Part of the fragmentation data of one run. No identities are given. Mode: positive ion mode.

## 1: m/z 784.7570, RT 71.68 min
peak_mz;RelativeIntensity
775.2094;177
767.6467;230
766.7217;234
746.9567;75
725.8295;216
724.7812;96
672.7142;71
667.7109;182
618.2278;92
542.6537;95
520.6890;77
489.4630;115
486.3678;122
479.5377;103
468.3682;298
448.2495;78
446.4100;116
382.3928;122
321.3478;105
285.1290;83
264.2104;177
184.0125;999

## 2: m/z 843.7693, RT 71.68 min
peak_mz;RelativeIntensity
843.7681;316
587.5309;203
531.5052;151
529.4910;123
527.4760;97
185.0747;108
184.0708;999
163.1460;83
151.1462;111
149.1306;132
147.1149;86
137.1307;167
135.1151;176
133.0997;86
125.1308;81
123.1153;286
121.0997;173
111.1155;284
109.0998;429
107.0843;88
97.1001;521
95.0844;589

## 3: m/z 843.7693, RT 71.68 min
peak_mz;RelativeIntensity
825.7975;208
769.8641;82
615.6327;41
603.6390;42
601.5739;305
589.6123;176
588.6432;23
587.6050;999
575.5645;83
569.5973;65
563.6185;103
561.5544;245
531.6340;47
529.6149;31
527.5381;52
513.5624;43
313.2819;46
307.2577;32
281.1812;32

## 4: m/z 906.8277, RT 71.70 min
peak_mz;RelativeIntensity
633.5643;440
632.5602;319
631.5522;80
607.5485;999
606.5445;843
605.5377;397
604.5325;236
579.5179;507
578.5153;494
577.5109;163
294.2822;76
266.2520;149
265.2483;206
184.0707;581
135.1148;137
123.1152;113
121.0999;107
110.1031;70
109.0999;264
97.1000;173
96.0880;81
95.0844;302

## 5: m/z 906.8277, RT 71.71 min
peak_mz;RelativeIntensity
889.8363;503
888.9464;21
871.8049;22
661.5452;21
633.5997;429
632.6101;367
631.6407;101
607.5779;999
606.6082;933
605.6046;503
604.6130;249
603.5989;66
579.5870;616
578.6022;546
577.6381;203
550.5505;23

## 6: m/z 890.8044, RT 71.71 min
peak_mz;RelativeIntensity
617.5425;502
605.5419;335
603.5254;297
593.5399;122
591.5265;999
589.5101;397
579.5270;150
577.5107;387
563.4947;91
313.2693;89
265.2494;173
247.2384;68
239.2334;99
149.1302;91
137.1305;77
135.1152;185
123.1154;149
121.0998;119
111.1157;99
109.0999;232
97.1001;175
95.0844;348

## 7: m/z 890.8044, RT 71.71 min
peak_mz;RelativeIntensity
873.1511;571
746.8031;302
661.6045;354
634.8962;585
634.2518;411
633.6039;999
632.6747;303
631.9014;666
609.7272;233
608.7644;369
607.8399;490
606.6023;895
605.5752;523
604.6052;158
603.5709;209
591.6235;188
578.6362;667
560.7138;232
559.8628;601
535.6708;157
479.3693;154
294.2086;173

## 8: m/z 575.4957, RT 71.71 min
peak_mz;RelativeIntensity
575.4963;997
265.2495;140
263.2337;158
247.2397;70
237.2185;137
219.2080;148
163.1460;102
151.1464;82
149.1307;293
147.1152;77
139.1103;68
137.1308;173
135.1153;542
123.1155;394
121.0998;609
111.1155;151
111.0793;69
109.1000;677
107.0843;177
97.1001;409
95.0845;999
93.0689;212

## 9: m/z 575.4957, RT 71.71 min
peak_mz;RelativeIntensity
519.5344;175
501.5455;201
340.3079;104
339.3622;614
319.3165;907
313.2824;548
311.3003;199
293.2788;123
277.2811;90
265.2198;999
263.2465;369
239.2766;118
237.1673;465
219.1848;236
189.1932;99
163.1196;174
149.1233;203
147.0173;85
137.1492;198
135.0682;179
123.1140;96
121.1221;118

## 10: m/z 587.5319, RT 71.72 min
peak_mz;RelativeIntensity
587.5326;999
531.5061;61
529.4917;72
321.2748;52
307.2948;54
263.2339;44
177.1620;42
165.1617;56
163.1458;61
151.1464;57
149.1307;69
137.1308;115
135.1149;96
125.1308;135
123.1153;197
121.0997;110
111.1156;476
109.1000;305
107.0846;65
97.1001;871
95.0845;435
93.0688;55

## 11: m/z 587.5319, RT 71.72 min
peak_mz;RelativeIntensity
569.6711;298
531.7097;108
529.5511;341
527.5641;97
489.4690;127
475.5552;90
375.3772;85
321.3849;142
319.2627;242
307.2461;999
305.3197;156
289.2625;528
263.2969;135
245.2144;109
233.2779;84
219.2021;105
207.2277;80
205.1711;112
191.1876;158
163.1051;119
149.1005;123
135.1370;144

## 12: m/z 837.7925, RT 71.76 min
peak_mz;RelativeIntensity
828.3604;113
820.8000;999
819.7675;398
778.8043;146
733.5653;153
643.5275;95
591.7806;177
577.7517;227
566.4976;251
565.5603;90
564.5795;792
563.5845;529
552.6057;389
551.6533;236
550.5640;173
547.3354;176
539.4681;204
538.5287;629
537.5891;413
499.4397;72
477.3553;74
363.0896;81

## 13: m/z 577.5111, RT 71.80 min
peak_mz;RelativeIntensity
577.5118;589
265.2495;196
247.2391;112
239.2340;127
165.1618;72
163.1462;68
153.1254;36
151.1464;91
149.1307;170
137.1309;139
135.1153;360
125.1311;42
123.1155;312
121.0998;387
111.1157;179
111.0793;39
109.1000;685
107.0844;130
99.0795;36
97.1002;447
95.0846;999
93.0689;135

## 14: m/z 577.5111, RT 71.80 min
peak_mz;RelativeIntensity
521.6871;28
503.5412;128
321.2753;229
313.2743;259
303.3345;29
297.3202;31
293.3389;20
266.1817;21
265.2512;999
247.2178;261
239.2241;459
237.1859;33
221.2302;57
191.2225;21
165.1901;63
163.1417;46
151.0721;67
149.0755;48
137.1557;48
135.0802;103
123.1038;42
121.0413;26

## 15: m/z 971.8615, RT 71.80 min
peak_mz;RelativeIntensity
954.7803;352
953.9679;891
953.0652;999
936.0175;213
925.0763;221
914.6510;237
911.5708;162
899.9266;391
862.9021;220
747.9343;189
714.6321;267
701.7986;160
687.4791;139
686.3008;213
679.9889;205
671.8708;143
633.6755;206
621.5355;191
620.6406;346
604.8154;216
564.7740;146
447.3775;263

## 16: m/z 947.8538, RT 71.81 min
peak_mz;RelativeIntensity
930.8433;561
900.9187;156
887.9072;566
869.8901;170
780.0612;155
691.9103;152
665.6503;615
664.7105;222
663.6143;393
651.4316;144
650.6000;150
648.5461;196
634.7769;180
631.6853;588
607.3254;131
606.6522;324
605.7187;999
603.6917;388
577.5857;292
571.3699;169
552.6198;167
490.4051;167

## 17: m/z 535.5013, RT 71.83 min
peak_mz;RelativeIntensity
535.5017;999
474.3567;30
389.8683;24
307.2291;25
295.2588;48
272.9022;26
259.1438;26
237.2179;89
219.2071;85
217.7607;21
149.1304;38
137.1312;47
135.1151;69
125.1301;27
123.1151;36
111.1155;129
109.0999;67
97.1001;262
95.0843;76

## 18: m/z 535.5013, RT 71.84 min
peak_mz;RelativeIntensity
517.5662;300
461.4138;106
395.4618;124
375.4337;83
321.3879;103
307.3185;581
281.2716;492
268.2034;136
237.2906;999
233.2245;271
225.0981;619
219.2273;99
209.2446;101
205.0879;136
183.2210;205
177.1643;133
165.1955;174
141.1035;521
137.1273;157
123.0968;180
121.0853;467
109.0734;128

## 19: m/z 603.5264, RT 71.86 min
peak_mz;RelativeIntensity
547.6081;67
529.5400;192
511.6172;29
347.3581;41
339.3004;281
337.2761;24
323.3473;37
321.2682;264
319.3202;31
303.3224;21
293.3087;33
265.2219;999
247.2046;228
177.2045;33
165.1430;27
163.1676;30
151.1499;44
149.1001;56
135.0860;76

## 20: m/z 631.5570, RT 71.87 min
peak_mz;RelativeIntensity
575.5504;61
557.5706;394
539.5300;38
375.4303;54
367.2978;162
349.2912;382
347.2536;56
339.2681;110
331.3839;35
321.2393;177
293.2008;999
275.2230;149
265.1896;723
247.1762;144
223.1715;34
219.2184;47
191.0828;35
177.1704;45
163.0593;76
151.1248;53
148.9927;85
134.9937;51

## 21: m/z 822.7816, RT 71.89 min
peak_mz;RelativeIntensity
805.8447;92
804.8112;155
762.6228;190
707.5491;84
639.7933;78
628.7534;110
579.7528;32
577.5962;911
566.8623;87
551.6481;524
549.4718;999
523.5750;721
463.9396;30
436.3806;63
183.9762;43

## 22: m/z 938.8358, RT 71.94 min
peak_mz;RelativeIntensity
921.8265;999
681.6544;25
655.6511;83
654.7537;56
653.6187;116
652.6263;49
651.6027;48
639.6539;69
638.6547;58
627.5670;25
593.5923;309
592.6090;307
591.6580;124
589.6567;117

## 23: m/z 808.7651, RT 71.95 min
peak_mz;RelativeIntensity
791.9324;209
790.9854;211
782.9509;286
778.8325;176
765.8306;285
749.8308;280
748.3639;150
726.6691;303
715.6101;370
712.4331;337
677.5168;306
646.5184;326
579.4594;439
563.6134;400
551.4410;773
550.7317;502
550.1141;225
549.4303;202
537.5120;200
439.9227;470
306.2870;308
184.0773;999

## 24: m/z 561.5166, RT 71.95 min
peak_mz;RelativeIntensity
544.5451;398
505.5614;103
488.8359;121
487.4374;335
421.4734;101
347.8056;62
327.3089;126
323.3249;67
321.3858;213
319.3198;352
307.3320;275
289.2689;141
281.2333;999
263.2710;420
237.2814;96
225.2678;329
207.1715;157
191.1606;76
183.1642;115
169.1801;80
127.1150;89
121.0679;51

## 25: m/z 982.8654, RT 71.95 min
peak_mz;RelativeIntensity
685.6039;150
683.5889;193
601.5114;156
265.2493;128
263.2339;108
163.1461;112
161.1302;105
149.1305;211
137.1307;143
135.1151;414
133.0996;141
123.1154;354
121.0997;526
119.0841;142
111.1156;140
109.0999;644
107.0843;262
105.0686;115
97.1001;330
95.0845;999
93.0688;306
91.0532;133

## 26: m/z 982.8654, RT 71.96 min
peak_mz;RelativeIntensity
965.8777;999
964.0781;72
948.0134;85
757.6750;30
727.4232;27
709.6833;43
685.6792;240
684.4707;22
683.6499;518
659.5953;60
657.7132;95
655.6978;94
635.8707;24
629.6314;132
627.6082;80
605.7018;23
603.5238;64
601.5881;280
599.6176;70
577.7322;24
575.5416;22
573.6846;36

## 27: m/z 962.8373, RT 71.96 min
peak_mz;RelativeIntensity
850.2830;108
823.4948;87
786.5093;77
682.5783;153
680.5536;161
679.5571;134
658.5781;188
541.1464;113
439.1672;105
317.2134;90
311.2906;999
268.3169;77
267.7445;78
134.1360;84
100.1108;384

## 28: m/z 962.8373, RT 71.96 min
peak_mz;RelativeIntensity
945.9640;624
945.1228;78
944.2079;106
707.7341;111
705.6554;184
681.6996;376
680.6609;443
679.7021;999
677.5937;184
657.7013;86
653.6609;397
652.7037;154
651.6295;585
649.7933;144
627.6826;134
626.6970;119
625.5645;390
623.5930;639
617.6772;676
599.5210;164
597.6694;139
311.3488;91

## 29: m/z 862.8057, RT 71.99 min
peak_mz;RelativeIntensity
845.6949;227
824.9718;57
817.7048;166
712.6432;113
697.7834;51
670.3731;41
622.3895;47
606.5505;475
605.5160;149
589.6865;162
580.3984;999
578.6593;532
577.5910;259
575.5500;73
563.4553;112
550.5056;105
547.4832;53
536.7540;110
510.7418;106

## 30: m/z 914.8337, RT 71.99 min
peak_mz;RelativeIntensity
893.2195;101
820.8356;121
815.0176;126
574.5195;308
573.5197;256
558.5069;134
556.4986;116
555.5092;120
330.2600;108
284.2600;101
184.0709;999
172.9854;106
137.1299;162
135.1145;164
135.0365;100
123.1147;264
121.0995;287
111.1153;225
109.0998;439
103.1129;81
97.1000;446
95.0844;732

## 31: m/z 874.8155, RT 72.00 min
peak_mz;RelativeIntensity
750.8781;28
679.1956;26
603.5273;124
601.5110;241
577.5118;289
575.4954;607
355.8171;30
265.2488;88
263.2346;54
239.2322;49
186.0752;52
185.0745;205
184.0708;999
149.1312;32
137.1310;50
135.1151;56
123.1155;52
121.0994;78
109.1000;84
100.0302;24
97.1000;61
95.0844;134

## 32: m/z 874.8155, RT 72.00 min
peak_mz;RelativeIntensity
871.4749;248
857.9829;490
840.2606;248
838.6158;664
743.8038;266
730.5118;472
632.7257;267
631.0156;220
618.7676;283
617.7808;554
615.6125;595
604.6265;135
603.5265;999
592.7386;630
590.5232;586
576.8469;194
575.6459;235
565.6362;359
541.8021;359
540.6083;284
209.2017;129
195.0248;154

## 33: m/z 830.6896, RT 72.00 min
peak_mz;RelativeIntensity
812.9144;53
647.5578;34
578.5369;34
263.1385;20
184.0126;999

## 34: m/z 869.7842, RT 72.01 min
peak_mz;RelativeIntensity
869.7820;209
627.5248;136
613.5466;180
553.4905;66
537.5170;223
371.2899;91
315.2641;999
313.2701;112
297.2540;229
231.2069;62
217.1921;248
203.1766;319
189.1612;91
184.0708;204
135.1151;66
133.0996;82
123.1154;81
121.0998;93
119.0842;73
109.0999;111
97.1001;78
95.0845;137

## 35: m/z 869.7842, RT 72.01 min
peak_mz;RelativeIntensity
851.7935;517
645.6460;153
635.7499;143
627.6183;507
615.6176;158
613.7034;598
601.5814;252
599.6530;280
595.5802;171
585.6609;352
557.5408;550
554.0377;126
537.6138;579
531.6628;242
529.5378;999
513.7188;133
503.6835;172
501.5405;168
443.3824;127
431.4866;172
345.3527;144
313.3175;209

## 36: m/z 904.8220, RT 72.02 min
peak_mz;RelativeIntensity
633.5736;57
631.5577;280
607.5576;117
605.5432;999
603.5271;633
579.5266;111
577.5118;256
575.4932;61
341.3013;70
313.2708;61
267.2648;45
265.2496;168
247.2392;70
149.1306;59
137.1307;54
135.1154;114
123.1156;85
121.0999;93
111.1156;70
109.1000;176
97.1002;124
95.0845;227

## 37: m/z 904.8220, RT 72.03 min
peak_mz;RelativeIntensity
887.8341;169
659.7109;24
633.6108;68
631.5831;253
607.5643;139
606.2340;25
605.5566;999
603.5721;710
579.5341;169
577.5529;282
575.6456;64
551.5590;21
549.5059;29

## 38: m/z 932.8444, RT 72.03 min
peak_mz;RelativeIntensity
659.5806;260
658.5775;138
635.5798;317
634.5777;292
633.5664;999
632.5602;753
631.5524;621
630.5447;344
607.5491;361
606.5456;392
605.5348;536
604.5315;373
603.5225;200
266.2526;160
265.2501;205
135.1151;209
123.1154;190
121.0997;263
109.0999;349
97.1000;259
96.0878;134
95.0844;588

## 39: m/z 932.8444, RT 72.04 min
peak_mz;RelativeIntensity
915.8386;999
897.9386;155
661.7361;76
660.6262;66
659.6155;235
658.5298;138
635.6111;260
634.6242;164
633.6146;975
632.5856;584
631.6047;684
630.5911;400
629.5756;136
607.5742;420
606.5811;424
605.5573;513
604.5469;399
603.5959;206
602.6025;101
579.5485;75
578.5370;64
577.6210;134

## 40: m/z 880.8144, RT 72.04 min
peak_mz;RelativeIntensity
880.8170;999
862.8995;138
845.8402;107
823.9181;183
732.4592;58
667.6209;36
641.0526;34
625.6737;57
609.6772;56
607.7443;175
606.5344;182
603.5444;81
599.7120;296
581.6283;84
580.6348;98
579.3971;33
578.7075;58
544.6171;192
525.7092;118
341.2611;61
313.2832;36
311.2612;40

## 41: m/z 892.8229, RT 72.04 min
peak_mz;RelativeIntensity
620.5609;823
619.5576;333
606.5449;848
605.5424;395
594.5457;940
593.5421;485
592.5300;999
591.5258;437
580.5302;257
579.5264;185
578.5153;305
577.5141;181
566.5150;278
311.2328;750
293.2225;206
265.2491;186
137.1308;130
123.1153;230
121.0996;158
109.0999;456
97.1001;308
95.0844;550

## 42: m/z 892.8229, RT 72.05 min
peak_mz;RelativeIntensity
876.8578;73
875.8384;50
651.6813;63
637.7155;131
625.6941;62
623.6823;62
620.5336;80
619.6451;55
609.6157;146
606.6837;137
605.6518;62
594.6238;116
593.6609;57
592.5981;152
591.6125;95
578.6515;65
566.6852;64
565.5720;999
563.5746;69
537.5868;52
311.1830;259
293.2816;60

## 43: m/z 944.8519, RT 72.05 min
peak_mz;RelativeIntensity
671.5866;74
659.5885;108
645.5730;999
631.5573;445
617.5418;475
603.5261;252
589.5093;118
577.5098;69
307.2950;62
293.2805;68
279.2649;84
265.2491;212
247.2382;61
149.1306;95
137.1307;71
135.1150;180
123.1153;122
121.0997;173
111.1157;122
109.0998;236
97.1000;175
95.0844;322

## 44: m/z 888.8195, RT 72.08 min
peak_mz;RelativeIntensity
871.9142;315
870.7385;413
799.8541;257
695.2209;147
638.6868;359
632.4933;999
631.6672;628
606.0319;450
604.5671;838
590.5153;502
575.5361;431
512.5199;201
440.3511;517
436.4609;166
430.5252;99
341.3971;253

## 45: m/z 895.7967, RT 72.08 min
peak_mz;RelativeIntensity
895.7985;436
653.5416;203
613.5535;71
579.5096;85
563.5326;207
371.2905;108
339.2850;84
315.2643;999
313.2486;204
297.2542;251
217.1923;208
215.1766;72
203.1768;334
201.1612;77
189.1614;107
135.1153;87
133.0997;101
121.0999;96
119.0842;73
109.0999;118
97.1001;93
95.0846;141

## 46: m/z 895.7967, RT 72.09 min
peak_mz;RelativeIntensity
877.8112;166
655.6532;291
653.5989;405
641.7234;29
639.6064;271
629.5824;54
627.5700;61
625.6263;26
613.5651;528
611.5538;68
579.5341;37
577.6586;26
566.5491;27
565.5891;172
563.5507;999
561.5336;39
555.5889;27
537.5924;42
371.3565;48
315.2563;152
313.3371;28
297.2136;57

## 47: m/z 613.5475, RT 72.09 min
peak_mz;RelativeIntensity
577.5082;138
539.5239;114
435.5110;119
389.4403;110
373.1913;790
371.3269;999
315.2286;114
307.1936;132
297.2497;598
281.2378;511
263.2451;434
257.1313;165
249.2068;152
245.2648;179
243.1735;185
227.0922;138
225.0848;190
223.1059;134
197.0846;158
189.0858;110
183.1734;188
167.0788;112

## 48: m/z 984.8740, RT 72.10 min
peak_mz;RelativeIntensity
163.1463;107
161.1288;97
149.1302;139
147.1154;101
136.1184;105
135.1150;374
133.0994;127
123.1154;242
122.1032;153
121.0997;505
119.0842;169
111.1157;135
110.1030;97
109.0999;674
108.0875;84
107.0841;299
105.0687;217
97.1000;414
96.0878;252
95.0844;999
93.0689;358
91.0532;212

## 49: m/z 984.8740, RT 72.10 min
peak_mz;RelativeIntensity
967.8981;999
967.0945;138
949.7925;124
711.6785;47
689.6994;35
688.6704;39
687.6816;98
686.6232;53
685.6340;182
684.6442;140
683.6219;98
660.5872;47
659.6487;56
658.5826;32
657.6912;81
656.5808;48
633.6325;35
631.6309;35
629.5386;49
603.5408;40
601.5183;60
600.5626;42

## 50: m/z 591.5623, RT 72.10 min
peak_mz;RelativeIntensity
279.2639;71
265.2496;147
247.2393;79
239.2341;52
165.1617;54
163.1463;63
151.1462;78
149.1306;187
137.1308;165
135.1151;335
125.1311;90
123.1154;331
121.0998;349
112.1189;60
111.1156;475
109.0999;658
107.0843;115
98.1035;137
97.1001;999
96.0878;50
95.0845;903
93.0689;117

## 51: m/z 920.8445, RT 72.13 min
peak_mz;RelativeIntensity
903.8870;659
647.7388;341
646.6933;215
645.9067;81
635.7151;119
634.8386;71
633.5760;124
632.6943;150
621.7159;999
620.5950;768
619.6514;547
618.6649;402
607.6653;511
606.6453;427
605.7241;338
604.6594;87
603.6497;78
593.6039;369
592.6340;435
591.6421;237
579.7333;179
578.6411;162

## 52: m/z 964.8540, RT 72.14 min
peak_mz;RelativeIntensity
947.9517;999
947.3279;342
946.3136;328
928.1368;109
906.8817;106
709.7062;100
683.6576;207
682.8055;362
681.8726;288
680.5837;124
679.6000;237
656.7481;311
655.7680;123
653.6527;373
652.5848;160
651.6644;101
639.7573;103
637.6095;140
617.5973;114
599.6989;109
596.8402;104
311.3808;306

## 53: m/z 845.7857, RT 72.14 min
peak_mz;RelativeIntensity
845.7836;56
589.5480;58
577.5096;62
265.2494;85
257.2443;248
247.2391;67
185.0747;114
184.0711;999
177.1615;41
163.1461;55
149.1306;80
139.1100;48
137.1307;59
135.1152;97
125.1312;73
125.0946;39
123.1154;98
121.0998;89
111.1156;240
109.1000;151
97.1002;467
95.0845;205

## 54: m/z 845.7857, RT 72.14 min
peak_mz;RelativeIntensity
827.8926;76
827.2529;303
823.8873;82
823.1346;198
821.5535;115
817.1049;99
811.9059;328
810.7914;122
788.7959;147
772.1943;87
761.4169;134
603.6624;429
594.6125;246
590.7706;383
589.7064;999
577.6930;160
563.6154;425
515.6931;78
425.0438;140
321.2812;215
237.1735;131
219.1529;78

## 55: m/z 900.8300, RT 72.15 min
peak_mz;RelativeIntensity
896.0697;369
883.7299;567
880.8658;987
873.8363;121
865.9651;849
707.0120;988
631.4810;249
617.7939;999
601.6414;811
279.1677;759
197.0175;703
179.9535;412

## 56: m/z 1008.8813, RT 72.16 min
peak_mz;RelativeIntensity
991.8878;999
990.2247;28
974.0571;55
952.9557;29
735.7395;42
713.8175;43
711.8104;66
709.7571;200
707.5244;25
685.6539;66
683.7687;31
681.6616;62
663.8077;69
662.7670;77
661.7495;59
659.6426;125
655.6589;25
653.5712;56
631.6744;42
627.6651;53
625.5742;54
603.6207;48

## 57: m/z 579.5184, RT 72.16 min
peak_mz;RelativeIntensity
579.5204;548
266.2526;152
265.2496;118
239.2337;110
151.1463;76
149.1306;122
137.1308;118
136.1186;120
135.1152;229
124.1186;82
123.1154;316
122.1031;95
121.0997;290
111.1156;190
110.1033;184
109.1000;691
107.0843;97
98.1035;101
97.1001;396
96.0879;246
95.0845;999
93.0689;93

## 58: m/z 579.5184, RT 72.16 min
peak_mz;RelativeIntensity
505.5870;76
504.5205;246
322.2642;326
321.2590;178
314.3487;82
313.3255;67
267.2823;330
266.2180;999
265.2374;775
249.3140;68
248.2782;168
247.2674;160
241.2632;71
240.1829;350
239.2225;620
221.2274;66
165.1369;99
151.1995;89
149.0879;63
137.0560;96
135.0464;107
123.0384;83

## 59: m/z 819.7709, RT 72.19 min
peak_mz;RelativeIntensity
568.1070;29
563.5364;100
551.4958;62
475.9618;31
372.7558;29
307.6632;26
296.0838;29
257.2441;999
227.9325;25
201.1777;27
184.0706;205
160.9625;27
157.1893;29
125.1313;63
123.1159;40
111.1153;209
97.1001;348
95.0844;93

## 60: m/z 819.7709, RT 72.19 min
peak_mz;RelativeIntensity
591.7441;20
577.4574;55
564.1639;84
563.5283;999
551.5641;182
537.6139;112

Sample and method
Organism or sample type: Homo sapiens
Mass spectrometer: LTQ Orbitrap Velos
Preparation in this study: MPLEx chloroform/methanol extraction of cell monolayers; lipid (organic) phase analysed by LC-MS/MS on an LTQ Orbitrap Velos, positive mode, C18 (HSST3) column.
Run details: material: cultured lung cells, lipid extract; strain: Calu-3; method: lipidomics LC-MS/MS, positive mode, C18 column, LTQ Orbitrap Velos; treatment: pandemic H1N1 influenza virus (Cal04); extract: MPLEx chloroform/methanol, organic phase (lipids); time: 24 h
Project: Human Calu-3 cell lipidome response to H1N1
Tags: omics, lipidomics, H7N9
MassIVE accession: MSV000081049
